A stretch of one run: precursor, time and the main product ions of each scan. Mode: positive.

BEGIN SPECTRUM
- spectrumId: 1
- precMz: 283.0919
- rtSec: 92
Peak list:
211.015,50; 209.010,256; 192.002,45; 191.000,478
166.997,322; 164.958,60; 148.986,780; 130.973,1000
120.054,44; 116.954,103; 112.958,175; 100.958,44
98.942,127; 70.026,100
END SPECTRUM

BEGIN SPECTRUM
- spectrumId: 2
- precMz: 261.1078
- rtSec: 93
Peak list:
261.106,98; 188.085,68; 155.056,238; 154.048,403
153.039,45; 137.048,47; 136.048,698; 119.019,132
113.040,130; 108.021,70; 107.017,1000; 98.027,132
91.019,87; 70.027,99
END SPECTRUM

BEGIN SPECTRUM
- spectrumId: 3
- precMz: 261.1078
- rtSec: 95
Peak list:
261.107,96; 188.084,82; 155.056,277; 154.048,391
153.040,64; 147.018,94; 136.048,830; 119.019,140
113.040,160; 108.020,70; 107.017,1000; 98.026,108
91.020,74; 70.027,116
END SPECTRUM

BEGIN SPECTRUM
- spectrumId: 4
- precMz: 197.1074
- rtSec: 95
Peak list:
197.108,416; 180.079,59; 169.109,288; 154.048,1000
153.040,150; 152.081,66; 141.111,156; 126.049,59
124.989,61; 124.083,455; 100.042,97; 98.027,160
72.043,135; 70.026,353
END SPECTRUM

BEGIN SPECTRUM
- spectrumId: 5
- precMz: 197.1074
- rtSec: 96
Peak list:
197.107,377; 180.077,55; 169.110,306; 155.053,52
154.048,1000; 153.040,232; 141.112,109; 137.043,61
124.082,580; 107.017,45; 100.042,96; 98.027,234
72.042,122; 70.027,460
END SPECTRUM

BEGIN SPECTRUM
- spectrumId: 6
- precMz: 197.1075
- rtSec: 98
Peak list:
197.107,392; 180.077,49; 169.109,314; 155.051,68
154.048,1000; 153.040,170; 141.111,125; 137.043,68
124.082,503; 107.017,65; 100.043,131; 98.027,255
72.043,105; 70.026,427
END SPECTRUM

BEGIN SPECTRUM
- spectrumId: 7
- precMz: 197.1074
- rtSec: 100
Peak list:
197.107,461; 180.080,62; 169.109,302; 155.052,79
154.048,1000; 153.041,193; 141.111,164; 137.043,59
126.049,57; 124.082,594; 100.042,97; 98.026,325
72.042,144; 70.026,561
END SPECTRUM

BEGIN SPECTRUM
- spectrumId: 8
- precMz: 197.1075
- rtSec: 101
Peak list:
197.107,366; 180.079,52; 169.109,259; 155.054,59
154.048,1000; 153.041,194; 141.111,149; 137.043,60
124.082,418; 111.995,59; 100.042,78; 98.027,271
72.042,111; 70.026,357
END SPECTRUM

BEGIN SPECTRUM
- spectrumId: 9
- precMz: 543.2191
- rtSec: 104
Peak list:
530.230,39; 363.078,53; 336.088,40; 335.077,142
317.069,74; 285.097,65; 284.096,133; 283.090,1000
280.084,58; 261.107,53; 244.112,63; 191.000,54
147.050,44; 120.051,38
END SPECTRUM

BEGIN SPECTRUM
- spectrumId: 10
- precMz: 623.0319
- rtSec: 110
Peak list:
623.032,872; 558.016,328; 541.007,93; 540.004,1000
477.986,369; 475.990,220; 457.979,59; 455.983,200
415.966,140; 413.971,130; 393.963,209; 351.951,91
331.943,112; 289.931,66
END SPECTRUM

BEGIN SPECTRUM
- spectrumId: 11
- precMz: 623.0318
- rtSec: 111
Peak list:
623.031,857; 558.015,324; 541.006,91; 540.004,1000
477.985,398; 475.989,261; 457.978,65; 455.983,201
415.966,134; 413.969,158; 393.963,234; 351.952,90
331.943,100; 289.930,60
END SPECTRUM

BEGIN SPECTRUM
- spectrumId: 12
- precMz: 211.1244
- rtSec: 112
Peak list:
211.124,554; 183.127,398; 155.128,205; 154.048,1000
153.040,311; 148.985,181; 138.100,625; 130.974,146
122.993,251; 114.060,287; 98.026,328; 92.985,248
86.062,159; 70.026,483
END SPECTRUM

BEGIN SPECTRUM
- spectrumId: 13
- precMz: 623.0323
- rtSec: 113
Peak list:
623.032,824; 558.015,318; 541.007,95; 540.004,1000
477.985,388; 475.989,231; 457.979,70; 455.982,204
415.966,135; 413.970,163; 393.963,235; 351.951,77
331.943,122; 289.931,66
END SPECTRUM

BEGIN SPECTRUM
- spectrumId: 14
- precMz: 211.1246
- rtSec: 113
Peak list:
211.125,791; 183.126,238; 155.128,203; 154.048,1000
153.039,156; 138.100,639; 134.998,238; 122.993,203
114.061,399; 111.996,261; 98.026,474; 92.988,164
86.061,258; 70.026,587
END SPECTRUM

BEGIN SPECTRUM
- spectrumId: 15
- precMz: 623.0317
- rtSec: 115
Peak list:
623.031,852; 558.015,321; 541.005,82; 540.004,1000
477.985,398; 475.990,247; 457.979,59; 455.982,193
415.965,131; 413.971,160; 393.963,227; 351.951,78
331.943,124; 289.930,71
END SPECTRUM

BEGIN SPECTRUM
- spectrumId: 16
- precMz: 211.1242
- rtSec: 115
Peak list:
211.125,685; 183.125,264; 154.049,1000; 138.100,781
134.995,259; 130.972,170; 122.993,346; 116.983,160
114.060,325; 111.995,255; 98.026,335; 92.988,230
86.060,264; 70.027,349
END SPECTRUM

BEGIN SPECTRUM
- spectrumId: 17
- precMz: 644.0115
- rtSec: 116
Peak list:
644.008,1000; 622.021,108; 335.080,53
END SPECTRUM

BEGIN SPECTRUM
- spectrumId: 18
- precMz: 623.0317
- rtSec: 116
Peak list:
623.031,880; 558.014,325; 541.005,77; 540.004,1000
477.985,386; 475.989,197; 457.978,62; 455.982,193
415.965,135; 413.970,139; 393.964,199; 351.950,82
331.944,109; 289.930,58
END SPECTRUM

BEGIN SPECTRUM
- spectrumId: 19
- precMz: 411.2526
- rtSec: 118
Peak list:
223.029,30; 214.105,117; 213.103,1000; 197.106,93
187.064,31; 183.128,38; 171.125,118; 116.040,184
72.043,45; 70.027,95
END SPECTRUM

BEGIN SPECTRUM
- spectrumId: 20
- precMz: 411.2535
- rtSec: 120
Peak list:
316.181,37; 223.028,46; 215.110,37; 214.109,101
213.103,1000; 211.128,54; 205.017,41; 197.108,109
183.126,71; 171.125,172; 169.111,50; 130.971,62
116.040,260; 70.027,131
END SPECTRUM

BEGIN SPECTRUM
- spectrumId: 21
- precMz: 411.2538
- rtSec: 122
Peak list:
214.107,154; 213.104,1000; 211.126,65; 197.110,60
183.128,60; 171.125,183; 156.052,50; 130.973,72
116.040,222; 110.036,26; 86.061,34; 72.042,50
71.035,30; 70.026,116
END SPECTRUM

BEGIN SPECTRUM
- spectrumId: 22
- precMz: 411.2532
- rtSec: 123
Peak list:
214.107,164; 213.103,1000; 211.125,38; 207.052,24
199.126,28; 197.104,31; 183.128,26; 172.127,26
171.126,91; 166.999,25; 148.985,45; 116.041,242
110.040,24; 70.027,108
END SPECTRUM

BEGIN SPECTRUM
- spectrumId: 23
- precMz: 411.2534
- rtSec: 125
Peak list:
214.108,136; 213.103,1000; 211.124,34; 197.110,34
187.066,24; 183.127,33; 172.129,28; 171.124,115
169.110,34; 148.986,42; 130.974,21; 116.039,170
72.042,40; 70.027,94
END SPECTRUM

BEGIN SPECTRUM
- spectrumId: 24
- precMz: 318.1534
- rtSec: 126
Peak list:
301.163,270; 300.160,1000; 286.150,226; 255.095,236
244.148,574; 227.098,376; 217.114,258; 153.077,206
147.085,225; 136.048,327; 130.056,202; 129.073,679
84.044,358; 70.027,262
END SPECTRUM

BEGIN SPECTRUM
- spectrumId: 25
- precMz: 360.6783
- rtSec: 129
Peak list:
355.150,101; 251.134,109; 235.102,118; 226.100,153
176.095,251; 166.035,166; 156.053,153; 129.073,875
116.039,503; 110.039,1000; 86.061,125; 84.045,181
84.008,117; 70.026,142
END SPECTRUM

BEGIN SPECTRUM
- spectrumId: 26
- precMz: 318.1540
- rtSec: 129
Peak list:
301.161,226; 300.158,1000; 255.096,320; 244.148,489
244.111,260; 227.098,529; 199.094,202; 147.086,167
136.048,588; 130.056,162; 129.074,600; 120.051,177
84.045,370; 70.027,380
END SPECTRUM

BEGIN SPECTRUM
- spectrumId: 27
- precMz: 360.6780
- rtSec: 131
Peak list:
337.140,135; 289.143,131; 251.131,143; 235.103,182
226.100,168; 181.037,120; 176.095,325; 166.037,172
156.052,156; 129.073,939; 116.040,568; 110.040,1000
84.045,260; 70.027,142
END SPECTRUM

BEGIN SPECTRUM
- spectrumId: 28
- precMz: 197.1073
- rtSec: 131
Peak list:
197.107,357; 169.110,271; 154.048,1000; 153.039,129
150.941,72; 141.112,156; 132.929,85; 124.989,90
124.083,552; 100.041,83; 98.942,88; 98.026,351
72.042,128; 70.027,310
END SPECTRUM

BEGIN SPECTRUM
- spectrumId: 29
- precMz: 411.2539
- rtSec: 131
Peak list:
214.107,143; 213.104,1000; 199.124,27; 171.125,127
116.040,162; 72.042,28; 70.027,107
END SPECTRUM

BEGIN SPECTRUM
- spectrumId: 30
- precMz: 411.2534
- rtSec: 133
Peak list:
214.107,142; 213.104,1000; 171.125,127; 116.040,199
72.042,52; 70.027,92
END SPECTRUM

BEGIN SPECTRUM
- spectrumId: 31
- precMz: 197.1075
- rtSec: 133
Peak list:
197.108,484; 169.110,447; 154.048,1000; 153.039,125
141.110,122; 136.992,122; 132.929,152; 124.990,113
124.083,405; 111.995,125; 100.042,122; 98.028,269
72.042,196; 70.027,455
END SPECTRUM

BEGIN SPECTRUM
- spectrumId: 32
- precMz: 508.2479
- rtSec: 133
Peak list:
508.247,400; 420.202,50; 419.195,173; 392.203,114
391.201,361; 254.134,48; 228.097,77; 227.095,486
209.083,105; 181.087,44; 156.050,58; 111.042,55
110.040,1000; 86.060,83
END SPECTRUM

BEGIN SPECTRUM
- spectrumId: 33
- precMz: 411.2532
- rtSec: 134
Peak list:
214.106,137; 213.104,1000; 171.125,106; 129.074,21
116.040,190; 72.043,49; 70.027,90
END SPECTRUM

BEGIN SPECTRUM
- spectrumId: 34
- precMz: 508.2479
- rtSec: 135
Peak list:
508.246,408; 437.210,51; 420.199,55; 419.198,229
392.201,93; 391.201,284; 228.098,63; 227.095,464
209.083,90; 166.035,34; 156.051,51; 111.041,56
110.039,1000; 86.061,97
END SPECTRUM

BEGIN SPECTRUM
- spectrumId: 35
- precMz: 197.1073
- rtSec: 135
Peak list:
197.107,401; 169.110,246; 155.049,71; 154.048,1000
153.040,224; 150.942,137; 147.064,98; 141.112,135
132.930,128; 124.082,618; 100.042,144; 98.026,290
72.043,123; 70.027,363
END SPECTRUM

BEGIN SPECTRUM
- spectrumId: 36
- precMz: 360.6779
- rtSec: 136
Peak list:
355.150,165; 289.144,173; 251.133,174; 235.102,159
226.099,175; 207.129,177; 176.095,302; 166.036,155
156.052,182; 130.076,156; 129.073,1000; 116.040,692
110.039,977; 70.027,191
END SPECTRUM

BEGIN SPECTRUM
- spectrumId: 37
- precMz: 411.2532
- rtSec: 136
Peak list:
214.107,130; 213.103,1000; 171.125,126; 116.040,203
72.042,36; 70.026,115
END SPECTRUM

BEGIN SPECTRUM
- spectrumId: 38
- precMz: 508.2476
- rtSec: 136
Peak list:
508.248,431; 437.206,52; 420.201,76; 419.197,240
392.205,95; 391.200,383; 254.135,61; 228.100,63
227.095,498; 209.083,124; 156.051,55; 111.043,84
110.040,1000; 86.061,117
END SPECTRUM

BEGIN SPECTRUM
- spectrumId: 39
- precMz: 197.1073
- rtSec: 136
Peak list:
197.107,341; 169.110,262; 155.053,106; 154.048,1000
153.040,196; 141.111,192; 137.043,68; 132.930,140
124.991,86; 124.083,496; 111.994,66; 98.026,292
72.043,99; 70.026,321
END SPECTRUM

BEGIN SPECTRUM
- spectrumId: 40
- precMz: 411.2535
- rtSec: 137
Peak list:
214.107,120; 213.104,1000; 197.108,27; 171.126,95
136.048,21; 116.040,168; 72.042,42; 70.026,125
END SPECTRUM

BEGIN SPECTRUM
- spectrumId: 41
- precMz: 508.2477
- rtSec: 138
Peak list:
508.247,387; 420.198,51; 419.196,169; 392.204,76
391.200,290; 228.097,77; 227.095,467; 209.083,105
181.085,58; 166.037,50; 138.039,58; 111.043,52
110.039,1000; 86.060,68
END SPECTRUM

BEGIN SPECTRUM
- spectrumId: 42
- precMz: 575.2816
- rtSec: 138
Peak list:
575.281,231; 429.211,301; 428.207,1000; 332.153,141
331.150,634; 245.111,583; 234.090,182; 226.100,319
218.118,150; 217.114,688; 216.079,127; 213.103,151
120.051,389; 70.026,203
END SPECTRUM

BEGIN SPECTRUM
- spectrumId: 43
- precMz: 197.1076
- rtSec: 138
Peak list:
197.108,484; 169.110,354; 154.048,1000; 153.039,231
150.941,90; 141.111,129; 132.929,104; 124.989,116
124.083,529; 100.042,127; 98.941,118; 98.026,370
72.042,118; 70.026,517
END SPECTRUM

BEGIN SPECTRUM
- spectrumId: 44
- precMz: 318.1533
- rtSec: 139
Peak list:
301.161,185; 300.158,1000; 255.097,335; 244.148,512
227.098,427; 217.114,148; 153.076,148; 147.086,250
136.048,158; 130.057,155; 129.073,271; 120.050,149
84.045,262; 70.027,316
END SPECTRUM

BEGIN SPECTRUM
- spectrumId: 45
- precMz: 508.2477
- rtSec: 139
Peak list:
508.247,435; 437.207,62; 420.201,64; 419.197,205
392.204,87; 391.201,327; 228.097,79; 227.095,497
209.083,143; 181.086,52; 156.051,52; 111.043,80
110.039,1000; 86.060,88
END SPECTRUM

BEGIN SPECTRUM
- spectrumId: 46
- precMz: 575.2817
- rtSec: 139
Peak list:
575.281,214; 429.211,312; 428.207,1000; 332.152,129
331.150,731; 314.121,123; 245.112,450; 229.137,399
226.100,359; 217.114,749; 217.064,177; 213.104,148
120.050,469; 70.027,184
END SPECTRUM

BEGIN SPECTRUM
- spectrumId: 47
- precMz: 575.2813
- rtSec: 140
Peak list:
575.281,267; 429.212,290; 428.207,1000; 332.153,178
331.151,772; 312.179,164; 245.111,459; 229.137,455
226.100,281; 217.114,695; 216.079,174; 185.069,149
120.051,489; 70.026,239
END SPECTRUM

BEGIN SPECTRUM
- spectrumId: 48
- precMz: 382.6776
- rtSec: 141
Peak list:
286.162,420; 244.149,1000; 217.114,312; 211.124,212
197.108,175; 196.039,324; 195.055,282; 183.127,336
178.026,174; 169.109,171; 167.057,449; 147.087,245
129.074,160; 70.026,218
END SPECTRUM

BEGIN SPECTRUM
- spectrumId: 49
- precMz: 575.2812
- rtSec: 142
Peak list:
575.281,259; 514.285,163; 429.211,227; 428.208,1000
376.181,172; 331.150,613; 245.111,406; 229.137,561
226.100,296; 217.114,660; 216.078,166; 185.071,163
120.051,335; 70.026,189
END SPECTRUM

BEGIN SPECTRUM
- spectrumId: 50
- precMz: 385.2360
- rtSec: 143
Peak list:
286.162,369; 264.119,279; 244.148,1000; 226.137,250
217.114,492; 196.039,330; 195.055,547; 183.127,588
178.027,323; 167.057,736; 147.086,459; 129.073,293
102.022,250; 70.026,458
END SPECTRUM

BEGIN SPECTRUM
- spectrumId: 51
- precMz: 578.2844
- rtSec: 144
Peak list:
575.282,220; 429.210,271; 428.207,1000; 376.181,251
331.151,703; 312.180,255; 268.115,179; 245.111,421
229.136,918; 226.100,407; 217.113,718; 185.070,283
120.051,530; 70.027,283
END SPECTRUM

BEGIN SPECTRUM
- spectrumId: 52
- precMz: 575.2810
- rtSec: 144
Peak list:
575.281,269; 514.283,154; 429.210,283; 428.207,1000
376.181,190; 331.150,670; 245.112,473; 234.091,158
229.136,761; 226.100,440; 217.114,723; 185.069,194
120.050,455; 70.026,209
END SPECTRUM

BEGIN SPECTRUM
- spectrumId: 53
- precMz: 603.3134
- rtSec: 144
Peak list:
603.312,197; 504.241,51; 407.185,91; 360.183,44
261.109,47; 245.115,146; 244.112,1000; 233.111,73
227.083,66; 197.107,183; 169.109,130; 147.050,176
136.048,102; 70.026,36
END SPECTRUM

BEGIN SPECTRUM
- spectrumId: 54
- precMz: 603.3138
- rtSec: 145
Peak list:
603.313,172; 504.240,50; 407.185,88; 360.183,38
261.107,59; 245.115,138; 244.112,1000; 233.111,64
227.084,51; 197.107,193; 169.110,137; 147.050,148
136.048,84; 70.026,38
END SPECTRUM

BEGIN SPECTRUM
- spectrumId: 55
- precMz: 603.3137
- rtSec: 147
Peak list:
603.313,187; 504.241,57; 407.185,87; 360.182,47
261.108,56; 245.115,144; 244.112,1000; 233.111,71
227.084,48; 197.107,194; 169.110,136; 147.050,150
136.048,96; 70.027,35
END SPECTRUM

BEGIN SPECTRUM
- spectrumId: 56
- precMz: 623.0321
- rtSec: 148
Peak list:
623.032,924; 558.015,346; 541.006,81; 540.004,1000
477.985,372; 475.989,216; 457.980,56; 455.982,193
415.967,135; 413.971,142; 393.963,226; 351.951,75
331.943,114; 289.929,75
END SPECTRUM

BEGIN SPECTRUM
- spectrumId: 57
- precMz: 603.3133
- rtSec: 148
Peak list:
603.312,169; 504.241,44; 407.185,76; 360.182,40
261.107,62; 245.115,150; 244.112,1000; 233.110,80
227.084,60; 197.107,192; 169.110,148; 147.050,185
136.048,106; 70.026,52
END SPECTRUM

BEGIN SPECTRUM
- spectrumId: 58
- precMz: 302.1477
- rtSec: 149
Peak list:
261.108,193; 244.111,519; 233.110,635; 227.084,372
197.107,979; 169.110,896; 147.050,473; 137.045,150
136.048,1000; 130.021,604; 98.027,115; 84.008,274
72.043,270; 70.027,876
END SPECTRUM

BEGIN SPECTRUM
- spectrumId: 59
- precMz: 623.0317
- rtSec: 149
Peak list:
623.032,926; 558.014,352; 541.006,80; 540.004,1000
477.984,366; 475.988,206; 457.979,62; 455.982,187
415.965,133; 413.970,135; 393.963,231; 351.949,84
331.943,105; 289.930,69
END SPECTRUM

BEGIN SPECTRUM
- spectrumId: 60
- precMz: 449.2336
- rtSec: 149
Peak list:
280.123,203; 279.119,1000; 244.149,43; 233.109,44
201.102,33; 182.058,53; 165.032,34; 143.091,196
136.047,54; 129.073,71; 120.050,52; 110.040,36
72.043,50; 70.026,264
END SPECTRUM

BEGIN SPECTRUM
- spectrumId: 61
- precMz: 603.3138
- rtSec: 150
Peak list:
603.311,133; 407.185,83; 314.159,98; 261.106,57
245.116,137; 244.112,1000; 233.110,84; 227.084,60
217.099,81; 197.108,209; 169.109,142; 147.050,229
136.048,112; 70.027,83
END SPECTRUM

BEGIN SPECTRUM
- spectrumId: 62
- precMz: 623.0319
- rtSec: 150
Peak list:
623.031,869; 558.016,359; 541.006,84; 540.004,1000
477.985,389; 475.989,231; 457.978,60; 455.983,203
415.966,153; 413.971,150; 393.963,232; 351.950,99
331.943,120; 289.929,72
END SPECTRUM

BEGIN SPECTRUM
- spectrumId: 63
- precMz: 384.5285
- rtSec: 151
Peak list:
363.168,507; 315.140,278; 266.110,854; 259.119,417
249.081,224; 244.148,196; 235.101,398; 217.100,435
207.103,242; 183.126,257; 155.067,453; 110.039,1000
101.038,360; 70.026,446
END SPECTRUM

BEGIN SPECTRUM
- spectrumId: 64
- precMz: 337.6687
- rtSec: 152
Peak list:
261.108,154; 245.115,116; 244.112,1000; 234.113,63
233.111,470; 227.084,239; 171.089,98; 147.050,542
144.093,58; 143.091,617; 136.048,188; 130.021,270
72.042,137; 70.027,222
END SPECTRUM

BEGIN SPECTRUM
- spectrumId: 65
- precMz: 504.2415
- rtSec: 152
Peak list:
245.117,157; 244.112,1000; 233.110,238; 227.082,121
217.099,70; 197.109,59; 147.049,419; 136.049,106
130.022,160; 129.073,106; 110.039,85; 102.022,60
86.061,60; 70.026,153
END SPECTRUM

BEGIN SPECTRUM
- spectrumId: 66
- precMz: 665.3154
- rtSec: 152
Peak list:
662.324,109; 435.218,136; 314.159,286; 301.147,109
300.142,649; 244.113,178; 230.104,110; 229.100,777
217.100,167; 207.093,100; 204.085,119; 203.082,1000
201.102,141; 136.048,263
END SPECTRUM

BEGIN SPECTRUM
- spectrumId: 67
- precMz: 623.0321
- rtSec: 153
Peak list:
623.032,880; 558.016,326; 541.005,98; 540.003,1000
477.985,386; 475.990,216; 455.983,195; 415.965,136
413.971,140; 393.964,223; 351.951,74; 331.944,101
314.159,79; 217.100,76
END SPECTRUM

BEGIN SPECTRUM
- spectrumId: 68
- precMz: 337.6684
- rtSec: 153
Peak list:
261.108,160; 245.115,115; 244.112,1000; 234.114,71
233.111,427; 227.084,217; 171.089,96; 147.050,550
144.094,58; 143.091,674; 136.048,200; 130.021,285
72.043,158; 70.027,218
END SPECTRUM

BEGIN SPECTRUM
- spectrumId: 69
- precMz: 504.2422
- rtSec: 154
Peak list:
502.271,103; 407.186,55; 261.108,57; 245.114,171
244.112,1000; 233.111,219; 227.084,100; 147.049,350
136.047,158; 130.021,86; 129.074,89; 120.051,57
110.039,55; 70.026,149
END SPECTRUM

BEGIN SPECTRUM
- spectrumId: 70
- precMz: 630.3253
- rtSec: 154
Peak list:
630.324,240; 484.252,30; 392.191,30; 391.189,102
387.194,71; 369.183,75; 341.172,30; 245.115,161
244.112,1000; 240.117,70; 227.085,57; 147.050,176
130.021,31; 129.074,45
END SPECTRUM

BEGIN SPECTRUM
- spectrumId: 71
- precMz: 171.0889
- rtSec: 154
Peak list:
169.052,1000; 168.044,131; 142.037,65; 140.021,28
116.026,29; 115.023,290; 70.027,28
END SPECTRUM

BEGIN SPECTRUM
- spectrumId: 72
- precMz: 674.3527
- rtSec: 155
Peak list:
505.245,47; 504.242,147; 407.185,47; 268.151,44
261.108,78; 245.115,134; 244.112,1000; 234.114,23
233.111,151; 227.085,44; 171.089,24; 147.050,133
143.091,26; 70.027,37
END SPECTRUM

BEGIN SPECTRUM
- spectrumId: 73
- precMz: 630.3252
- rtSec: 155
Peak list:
630.324,219; 391.189,94; 387.195,67; 369.183,75
341.172,54; 245.114,148; 244.112,1000; 240.117,70
227.084,70; 222.106,34; 217.100,41; 147.050,177
130.021,30; 129.073,50
END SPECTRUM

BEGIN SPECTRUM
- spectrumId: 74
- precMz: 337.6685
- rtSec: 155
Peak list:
261.109,144; 245.115,109; 244.112,1000; 234.114,74
233.111,452; 227.084,271; 171.088,106; 147.050,649
143.091,760; 136.047,201; 130.021,363; 84.008,93
72.042,266; 70.026,315
END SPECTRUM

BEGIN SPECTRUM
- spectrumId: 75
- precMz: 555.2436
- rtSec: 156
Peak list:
284.133,30; 283.130,128; 246.100,154; 245.096,1000
244.112,85; 227.084,27; 148.034,25; 137.052,26
136.048,252; 120.051,178; 70.027,78
END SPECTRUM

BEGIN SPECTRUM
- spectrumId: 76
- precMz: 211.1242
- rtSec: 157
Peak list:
211.124,489; 194.096,55; 183.127,282; 166.099,54
155.128,151; 155.053,88; 154.048,1000; 153.039,146
138.100,393; 137.045,38; 114.061,118; 98.026,187
86.061,260; 70.027,370
END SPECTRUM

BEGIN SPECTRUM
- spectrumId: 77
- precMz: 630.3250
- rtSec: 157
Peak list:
630.322,132; 391.188,84; 387.195,57; 341.171,445
328.154,55; 314.160,101; 267.101,65; 245.114,129
244.112,1000; 240.117,62; 227.083,73; 217.100,82
147.050,184; 129.073,60
END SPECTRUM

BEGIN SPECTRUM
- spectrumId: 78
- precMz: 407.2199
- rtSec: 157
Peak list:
407.219,511; 400.222,39; 309.148,175; 308.145,1000
226.100,41; 211.125,43; 211.086,265; 175.095,51
169.111,63; 153.076,37; 129.073,45; 120.051,88
110.039,45; 70.026,58
END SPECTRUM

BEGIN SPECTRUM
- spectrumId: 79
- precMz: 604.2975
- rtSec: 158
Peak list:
604.297,480; 490.234,269; 489.231,772; 441.228,254
360.182,387; 327.163,197; 326.160,901; 262.111,209
261.108,1000; 233.111,747; 227.084,891; 197.107,675
169.110,647; 136.048,560
END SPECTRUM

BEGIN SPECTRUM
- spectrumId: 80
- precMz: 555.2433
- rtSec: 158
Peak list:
553.332,109; 310.200,43; 283.130,47; 246.100,58
245.097,389; 244.112,1000; 227.084,69; 211.124,252
183.127,152; 147.050,197; 136.048,101; 130.021,37
120.051,75; 70.026,72
END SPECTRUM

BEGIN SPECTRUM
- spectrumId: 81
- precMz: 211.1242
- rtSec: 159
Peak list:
211.124,438; 194.096,67; 183.126,318; 155.129,199
155.053,81; 154.048,1000; 153.040,150; 138.100,562
137.043,43; 127.057,49; 114.060,147; 98.026,310
86.061,260; 70.027,351
END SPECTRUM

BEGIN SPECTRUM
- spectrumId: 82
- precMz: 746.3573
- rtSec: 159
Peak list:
746.357,1000; 684.363,69; 683.361,283; 682.357,634
488.283,142; 475.197,89; 356.118,85; 292.116,70
259.059,141; 245.152,104; 244.149,764; 226.137,145
218.118,68; 217.114,461
END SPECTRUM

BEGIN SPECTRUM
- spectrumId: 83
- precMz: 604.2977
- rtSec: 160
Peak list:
604.297,464; 490.233,292; 489.230,710; 441.228,254
360.182,387; 326.160,908; 262.111,188; 261.108,1000
233.111,771; 227.085,904; 197.107,732; 169.110,726
136.048,559; 116.040,220
END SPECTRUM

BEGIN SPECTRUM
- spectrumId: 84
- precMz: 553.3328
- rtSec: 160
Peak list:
553.332,92; 283.130,78; 246.101,67; 245.097,579
244.112,1000; 227.084,79; 212.128,42; 211.125,256
183.127,161; 147.050,210; 136.048,148; 130.021,49
120.051,117; 70.026,96
END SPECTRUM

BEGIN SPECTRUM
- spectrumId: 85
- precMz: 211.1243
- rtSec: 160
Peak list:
211.124,584; 194.096,52; 183.127,271; 166.098,64
155.128,136; 155.053,72; 154.048,1000; 153.040,158
138.100,506; 127.057,51; 114.061,189; 98.027,322
86.061,239; 70.026,386
END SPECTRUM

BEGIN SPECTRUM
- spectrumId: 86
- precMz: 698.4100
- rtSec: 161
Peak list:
529.302,166; 528.300,531; 482.293,256; 383.220,177
318.154,431; 313.183,192; 312.180,1000; 294.168,205
268.151,222; 217.099,671; 215.119,92; 211.124,516
183.127,349; 171.089,96
END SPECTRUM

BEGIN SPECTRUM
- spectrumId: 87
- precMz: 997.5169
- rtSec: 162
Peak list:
997.515,1000; 686.354,58; 685.351,257; 684.348,826
656.351,146; 571.260,78; 524.305,80; 475.209,137
474.206,545; 446.209,77; 363.168,89; 346.141,68
314.160,237; 266.111,59
END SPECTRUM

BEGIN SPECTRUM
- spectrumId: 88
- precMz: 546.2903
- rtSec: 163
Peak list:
377.180,53; 376.177,173; 279.119,172; 268.150,62
262.110,101; 261.108,488; 234.113,154; 233.110,1000
215.119,91; 171.089,66; 143.091,108; 136.048,150
116.040,108; 70.026,105
END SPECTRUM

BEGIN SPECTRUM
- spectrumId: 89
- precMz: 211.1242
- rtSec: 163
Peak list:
211.124,1000; 194.095,104; 183.126,416; 166.099,219
155.130,144; 154.048,758; 153.042,113; 138.100,859
127.057,121; 114.060,534; 98.027,330; 86.061,78
72.006,145; 70.026,738
END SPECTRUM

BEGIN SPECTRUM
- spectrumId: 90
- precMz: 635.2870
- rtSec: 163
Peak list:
393.159,25; 392.156,77; 343.176,28; 342.175,228
341.172,1000; 328.154,89; 324.146,31; 295.098,55
267.101,139; 245.115,72; 244.112,508; 203.098,59
195.091,38; 147.050,70
END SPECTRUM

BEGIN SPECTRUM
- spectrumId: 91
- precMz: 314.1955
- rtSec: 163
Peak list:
203.098,55; 202.106,43; 201.102,524; 197.108,62
169.109,164; 156.095,54; 155.092,1000; 141.112,91
120.051,49; 112.081,301; 98.063,160; 86.061,134
72.042,45; 70.027,84
END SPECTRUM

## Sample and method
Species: Micrococcus sp.
Acquired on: impact HD
Extract: SPE HLB, 100% MeOH elution
Material: culture extract of skin isolate
Setting: human skin isolate
Medium: TSB
Dataset: Human Skin Microbiome Isolates
Accession: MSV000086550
